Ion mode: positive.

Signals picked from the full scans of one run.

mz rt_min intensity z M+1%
914.316 4.16 3.5e4 2 67
744.067 4.16 3.4e4 - -
925.573 4.16 3.2e4 - -
736.053 4.16 3.0e4 1 43
925.324 4.16 2.9e4 2 73
744.860 4.16 2.8e4 - -
736.253 4.16 2.7e4 1 50
735.463 4.16 2.6e4 - -
915.558 4.16 2.6e4 2 72
736.454 4.16 2.3e4 1 34
615.388 4.16 2.3e4 - -
926.564 4.16 2.2e4 2 68
612.718 4.16 2.2e4 3 84
623.722 4.16 5.3e4 3 60
623.063 4.16 5.3e4 2 59
622.895 4.16 4.8e4 3 86
622.726 4.16 2.8e4 - -
752.671 4.16 2.7e4 - -
745.057 4.16 2.5e4 1 44
744.269 4.16 2.3e4 - -
630.234 4.17 4.7e4 3 73
631.062 4.17 4.6e4 - -
630.399 4.17 4.1e4 2 66
631.226 4.17 4.1e4 2 45
638.397 4.17 3.8e4 3 75
623.553 4.17 3.1e4 3 149
752.871 4.17 2.9e4 - -
936.580 4.17 2.7e4 - -
936.328 4.17 2.6e4 2 68
761.677 4.17 2.5e4 - -
753.665 4.17 2.4e4 - -
761.472 4.17 2.3e4 - -
947.588 4.17 2.3e4 - -
639.224 4.17 2.2e4 - -
753.861 4.17 2.2e4 1 45
637.738 4.17 4.4e4 2 62
631.056 4.17 3.9e4 3 64
637.572 4.17 3.6e4 3 71
645.734 4.17 3.1e4 3 61
947.335 4.17 2.3e4 2 78
645.079 4.18 3.4e4 - -
644.909 4.18 2.8e4 3 76
652.247 4.18 2.7e4 3 76
652.413 4.18 2.8e4 2 67
653.241 4.18 2.7e4 2 49
659.586 4.18 2.3e4 3 60
660.575 4.19 2.2e4 2 41
246.244 4.28 1.7e5 1 11
435.167 4.28 6.3e4 1 17
187.127 4.28 2.9e4 1 11
261.110 4.40 2.0e5 1 11
214.920 4.51 9.3e5 1 4
84.960 4.51 7.8e5 - -
186.924 4.51 1.8e5 - -
298.045 4.51 3.6e4 - -
158.154 4.66 8.6e4 1 8
292.153 4.74 5.6e4 1 13
142.976 4.89 3.0e4 - -
299.183 4.90 3.6e4 1 12
274.276 4.90 5.3e5 1 14
130.967 4.90 2.4e4 - -
274.273 4.91 4.9e5 1 15
230.246 4.93 2.3e4 1 16
290.268 4.97 4.7e4 1 14
214.920 5.01 9.3e5 1 4
84.960 5.01 7.9e5 - -
186.925 5.01 1.8e5 - -
298.045 5.01 3.6e4 - -
362.890 5.01 2.9e4 - -
167.012 5.02 2.5e4 - -
125.987 5.02 2.2e5 - -
288.291 5.10 4.1e4 1 16
242.285 5.13 1.9e5 1 13
230.246 5.23 2.2e4 1 14
387.323 5.34 7.9e4 1 18
375.197 5.35 2.8e4 1 22
346.199 5.44 4.5e4 1 16
429.368 5.45 3.8e4 1 22
459.245 5.45 4.0e5 - -
475.221 5.45 1.1e5 1 18
288.200 5.47 2.2e4 - -
413.337 5.50 1.2e5 1 20
214.920 5.51 8.9e5 1 4
84.960 5.51 7.2e5 - -
186.925 5.51 1.7e5 - -
344.879 5.51 1.6e5 - -
298.045 5.51 3.3e4 - -
362.890 5.51 2.8e4 - -
302.305 5.52 4.9e4 1 15
288.200 5.58 3.4e4 1 15
354.284 5.62 1.0e5 1 15
359.239 5.62 7.7e4 1 13
337.105 5.63 2.0e5 1 15
263.201 5.64 2.5e4 1 16
282.277 5.74 2.3e4 1 18
289.139 5.74 2.3e4 1 15
299.218 5.84 4.9e4 1 14
502.292 5.91 3.1e4 1 22
502.292 6.00 7.0e4 1 21
214.919 6.01 9.1e5 1 3
84.960 6.01 7.4e5 - -
362.890 6.01 2.7e4 - -
81.521 6.02 2.5e4 - -
520.339 6.02 8.3e4 1 22
544.338 6.02 4.3e4 1 24
104.106 6.02 3.0e4 1 5
496.339 6.18 5.3e4 1 20
480.308 6.21 2.9e4 1 25
796.540 6.25 4.8e4 1 37
478.322 6.26 2.9e4 1 33
752.515 6.27 1.4e5 1 34
757.469 6.27 2.2e4 1 34
269.210 6.27 7.2e4 1 12
313.236 6.28 2.8e5 1 13
357.260 6.28 6.2e4 1 16
713.442 6.28 4.4e4 1 29
708.487 6.29 2.8e5 1 33
335.278 6.29 3.5e4 - -
664.462 6.31 4.6e5 1 29
669.418 6.31 6.6e4 1 28
496.339 6.32 1.0e6 1 19
267.648 6.32 1.1e5 2 23
104.106 6.32 9.4e4 1 4
518.322 6.32 8.1e4 1 20
496.567 6.32 4.7e4 1 6
580.292 6.32 3.9e4 - -
620.435 6.32 6.4e5 1 24
625.390 6.32 8.7e4 1 26
620.690 6.32 2.5e4 - -
576.409 6.34 6.9e5 1 23
581.367 6.34 1.1e5 1 26
576.655 6.34 2.8e4 - -
532.384 6.36 5.2e5 1 24
537.340 6.36 1.5e5 1 25
515.357 6.36 2.6e4 - -
365.135 6.36 2.2e4 1 21
493.312 6.37 2.2e5 1 21
488.357 6.37 3.5e5 1 20
421.233 6.37 6.6e4 1 16
471.330 6.37 3.3e4 - -
444.332 6.38 1.7e5 1 19
449.289 6.38 2.3e5 1 20
427.306 6.38 3.9e4 - -
405.261 6.39 2.8e5 1 16
361.235 6.39 1.8e5 1 16
332.332 6.39 3.8e4 1 23
383.278 6.39 2.7e4 - -
400.341 6.39 7.7e4 1 22
317.208 6.39 2.2e4 1 19
522.355 6.47 1.4e5 1 20
104.106 6.48 3.1e4 1 5
438.297 6.48 6.6e4 1 17
426.358 6.49 1.3e5 1 23
214.920 6.51 9.0e5 - -
84.960 6.51 7.3e5 - -
218.912 6.51 4.0e4 - -
298.046 6.51 2.8e4 - -
383.204 6.56 1.4e5 1 15
464.313 6.63 4.0e4 1 22
358.368 6.65 1.2e5 1 21
371.275 6.71 4.9e4 1 18
349.295 6.71 2.3e4 - -
327.252 6.72 4.2e5 1 13
283.223 6.72 1.0e5 1 14
305.269 6.72 2.9e4 1 15
464.313 6.73 3.0e4 - -
428.373 6.88 4.2e4 1 23
524.370 6.91 2.8e4 1 24
214.920 7.01 8.6e5 1 4
84.960 7.01 6.7e5 - -
218.912 7.01 3.6e4 - -
425.215 7.02 1.3e5 1 17
482.323 7.04 1.0e5 1 21
524.372 7.06 8.0e5 1 18
546.353 7.06 9.4e4 1 21
104.106 7.06 7.5e4 1 5
281.662 7.06 4.6e4 2 27
524.606 7.06 3.2e4 1 4
466.328 7.24 1.1e5 1 19
485.112 7.27 2.2e4 1 40
329.246 7.47 2.6e4 1 24
214.920 7.51 8.2e5 - -
84.960 7.51 6.0e5 - -
725.554 7.52 4.2e4 - -
719.424 7.56 2.9e6 1 56
735.398 7.56 6.8e5 1 36
714.469 7.56 2.4e5 1 37
719.696 7.56 1.7e5 1 28
473.193 7.56 1.6e5 1 21
719.910 7.56 6.3e4 1 19
307.128 7.56 5.1e4 1 14
720.042 7.56 3.8e4 1 48
742.501 7.57 3.3e5 1 36
704.576 7.57 3.0e4 - -
717.409 7.59 6.5e5 1 34
305.248 7.59 1.7e5 1 15
733.380 7.59 6.8e4 1 38
740.484 7.59 3.4e4 1 36
361.165 7.59 2.7e4 1 21
259.170 7.59 2.5e4 1 18
343.193 7.59 2.4e4 1 20
704.547 7.59 3.1e4 - -
270.279 7.60 2.4e4 - -
282.277 7.62 2.8e4 1 18
368.426 7.65 1.2e5 1 22
376.318 7.67 4.5e4 1 23
337.166 7.69 2.8e4 1 17
263.237 7.69 2.4e4 1 18
730.536 7.70 1.1e5 1 35
282.222 7.80 6.6e4 1 18
512.501 7.85 2.7e4 1 31
90.507 7.85 3.5e4 - -
139.987 7.87 1.1e5 - -
141.983 7.91 4.0e4 - -
752.521 7.91 8.2e4 - -
753.521 7.93 2.8e4 - -
279.092 7.99 2.3e4 - -
125.987 8.01 2.9e4 - -
675.542 8.02 1.7e5 1 33
756.551 8.02 1.6e5 1 36
697.523 8.02 1.5e5 1 33
703.572 8.02 1.6e5 1 27
406.328 8.03 1.2e5 1 20
338.342 8.03 7.7e4 1 21
807.569 8.08 2.7e4 - -
811.599 8.08 2.3e4 - -
725.554 8.09 1.5e5 1 26
778.534 8.09 1.1e5 1 36
786.599 8.09 8.6e4 1 35
832.578 8.09 6.3e4 1 34
828.548 8.09 3.5e4 1 40
783.571 8.09 1.6e5 - -
830.565 8.09 1.0e5 1 38
198.185 8.09 6.2e4 - -
196.171 8.10 1.9e5 - -
806.564 8.10 9.7e4 - -
810.595 8.10 7.7e4 - -
740.535 8.10 2.3e4 1 68
804.549 8.10 3.0e5 1 37
808.582 8.10 2.4e5 1 35
701.556 8.10 7.3e4 1 37
723.538 8.11 7.6e4 1 37
760.580 8.13 9.6e4 1 35
744.557 8.13 3.1e4 1 35
782.565 8.13 4.2e5 - -
310.309 8.21 1.5e5 1 17
284.295 8.23 2.9e4 1 19
473.300 8.23 2.2e4 1 23
766.561 8.30 3.9e4 - -
336.325 8.30 2.3e4 1 22
758.567 8.38 1.6e5 - -
780.550 8.40 8.0e4 1 38
663.452 8.49 2.4e4 - -
688.532 8.49 2.2e4 1 39
644.507 8.50 2.7e4 1 33
784.581 8.52 9.8e4 1 33
605.437 8.52 2.9e4 1 32
600.482 8.52 2.6e4 1 34
561.412 8.52 3.5e4 1 29
517.386 8.53 2.3e4 1 29
413.266 8.60 3.6e5 1 18
391.283 8.60 6.2e4 1 21
759.571 8.62 5.8e4 - -
732.555 8.65 1.6e5 1 35
754.532 8.66 7.6e4 1 36
338.342 8.75 1.4e6 1 19
321.316 8.75 3.3e4 1 23
338.673 8.76 2.7e4 1 15
553.392 9.56 1.4e5 1 27
531.408 9.56 6.3e4 - -
304.303 10.00 4.2e4 - -
429.372 10.21 3.3e4 - -
144.982 10.48 2.9e4 1 5
216.918 10.50 2.4e4 - -
369.350 10.53 3.0e4 - -
102.127 10.57 4.2e4 1 6
144.982 10.58 1.8e6 1 3
537.340 10.58 8.0e4 1 24
493.312 10.58 7.9e4 1 23
449.288 10.58 5.7e4 1 21
413.266 10.58 5.0e4 1 20
405.261 10.58 4.1e4 - -
147.103 10.58 3.8e4 - -
103.956 10.59 9.9e5 1 1
124.088 10.59 2.1e5 - -
581.366 10.59 7.2e4 1 25
625.393 10.59 4.4e4 1 28
226.952 10.59 3.8e4 - -
118.121 10.59 2.7e4 - -
158.963 10.59 2.4e4 - -
669.418 10.59 2.3e4 1 33
850.552 10.59 5.1e5 1 40
876.569 10.59 2.4e5 1 36
874.553 10.59 4.2e4 1 36
430.913 10.59 3.9e4 - -
261.130 10.59 2.8e4 - -
362.925 10.59 2.5e4 - -
783.073 10.59 2.5e4 - -
782.565 10.60 2.5e6 1 36
808.581 10.60 1.2e6 1 36
725.554 10.60 8.6e5 1 36
139.987 10.60 3.6e5 - -
848.540 10.60 1.7e5 1 37
798.541 10.60 1.6e5 - -
832.579 10.60 1.5e5 1 38
141.982 10.60 1.3e5 - -
782.851 10.60 9.1e4 - -
834.593 10.60 7.7e4 1 29
822.526 10.60 6.3e4 - -
349.182 10.60 4.0e4 1 12
741.535 10.60 3.5e4 - -
808.873 10.60 3.4e4 - -
723.493 10.60 3.4e4 - -
825.555 10.60 3.0e4 1 59
305.156 10.60 2.3e4 - -
780.551 10.60 1.4e6 1 35
806.564 10.60 4.2e5 1 37
754.535 10.60 3.9e5 1 35
768.571 10.60 1.6e5 - -
756.543 10.60 1.2e5 1 31
764.550 10.60 8.3e4 1 39
766.567 10.60 7.4e4 - -
844.533 10.60 4.2e4 1 35
344.873 10.60 3.5e4 - -
728.523 10.60 3.2e4 1 39
804.555 10.60 3.1e4 1 51
760.586 10.61 4.8e6 1 35
758.567 10.61 3.4e6 1 35
786.600 10.61 2.6e6 1 34
703.577 10.61 1.8e6 1 35
784.581 10.61 1.1e6 1 34
732.555 10.61 9.2e5 1 35
810.596 10.61 5.0e5 1 28
399.768 10.61 3.0e5 2 40
371.264 10.61 2.8e5 2 43
214.917 10.61 2.5e5 1 5
746.577 10.61 2.0e5 1 31
398.762 10.61 2.0e5 2 42
760.863 10.61 1.9e5 1 9
742.564 10.61 1.6e5 1 30
412.776 10.61 1.5e5 2 40
504.344 10.61 1.4e5 1 23
744.576 10.61 1.4e5 - -
758.849 10.61 1.1e5 1 7
255.942 10.61 1.0e5 - -
750.541 10.61 9.1e4 1 44
772.586 10.61 8.3e4 - -
385.753 10.61 6.6e4 2 43
706.536 10.61 6.6e4 1 40
411.768 10.61 6.2e4 2 48
786.887 10.61 5.9e4 - -
703.845 10.61 5.2e4 - -
718.574 10.61 5.2e4 1 45
792.567 10.61 4.9e4 - -
778.552 10.61 4.7e4 2 67
745.594 10.61 4.4e4 - -
391.776 10.61 3.9e4 2 42
791.561 10.61 3.9e4 2 61
319.194 10.61 3.7e4 - -
232.927 10.61 3.5e4 - -
770.613 10.61 3.5e4 1 42
751.047 10.61 3.5e4 1 47
464.746 10.61 3.4e4 2 49
321.209 10.61 3.1e4 - -
774.611 10.61 3.1e4 1 39
836.612 10.61 3.1e4 1 45
424.776 10.61 2.9e4 2 44
474.832 10.61 2.6e4 - -
198.938 10.61 2.5e4 - -
750.042 10.61 2.5e4 - -
842.517 10.61 2.4e4 - -
764.056 10.61 2.4e4 1 56
761.081 10.61 2.2e4 - -
478.330 10.61 2.5e5 1 21
724.524 10.61 1.1e5 - -
184.072 10.61 6.3e4 - -
813.681 10.61 5.4e4 - -
700.527 10.61 3.3e4 1 51
343.285 10.61 3.2e4 2 44
506.358 10.61 2.9e4 1 28
575.501 10.61 2.7e4 1 48
627.533 10.61 2.6e4 1 39
601.518 10.61 2.5e4 1 44
763.607 10.61 2.5e4 - -
381.741 10.61 2.3e4 2 40
577.518 10.61 2.2e4 1 40
463.741 10.61 2.2e4 2 53
230.889 10.62 7.2e4 - -
407.756 10.62 2.9e4 2 52
379.251 10.62 2.4e4 2 69
271.916 10.62 8.4e4 - -
98.960 10.62 4.5e4 - -
287.888 10.62 4.3e4 - -
603.535 10.62 3.3e4 1 38
247.894 10.62 2.3e4 - -
137.987 10.63 1.5e5 1 12
96.960 10.63 7.1e4 - -
165.985 10.63 3.2e4 - -
163.989 10.63 3.1e4 - -
131.928 10.63 3.6e4 - -
